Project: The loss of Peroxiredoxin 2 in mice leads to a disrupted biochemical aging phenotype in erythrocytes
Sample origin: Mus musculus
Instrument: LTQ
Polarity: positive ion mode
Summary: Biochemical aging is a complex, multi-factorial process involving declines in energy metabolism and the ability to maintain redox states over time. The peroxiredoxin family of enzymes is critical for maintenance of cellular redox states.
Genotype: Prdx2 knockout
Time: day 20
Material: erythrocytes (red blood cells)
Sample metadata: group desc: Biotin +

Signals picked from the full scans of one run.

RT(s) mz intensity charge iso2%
343 650.5 6.7e3 - -
343 771.5 3.2e4 - -
343 825.6 2.7e4 1 -
343 315.2 1.8e4 - -
343 862.3 1.4e4 - -
343 381.3 1.4e4 - -
343 511.4 1.3e4 - -
343 118.2 1.2e4 - -
343 628.5 1.2e4 - -
343 908.5 1.1e4 - -
343 530.0 1.0e4 - -
343 904.0 8.1e3 - -
343 337.2 2.0e4 - -
343 310.4 2.0e4 - -
343 860.3 1.4e4 - -
343 190.2 1.4e4 - -
343 296.3 1.1e4 - -
343 162.1 8.3e3 - -
344 797.6 2.4e4 - -
344 584.5 1.8e4 - -
344 846.4 1.8e4 1 -
344 703.5 1.5e4 1 -
344 553.4 1.4e4 - -
344 545.5 1.3e4 - -
344 634.6 9.9e3 - -
344 690.4 9.7e3 - -
344 938.6 5.7e3 - -
344 547.5 5.8e4 - -
344 540.4 2.4e4 - -
344 244.4 1.6e4 - -
344 777.7 1.4e4 - -
344 289.2 1.0e4 - -
344 890.5 7.4e3 - -
345 563.3 5.7e4 1 24
345 795.6 4.3e4 - -
345 779.7 4.1e4 - -
345 820.5 3.4e4 - -
345 496.3 3.3e4 - -
345 501.6 2.4e4 - -
345 400.1 2.2e4 - -
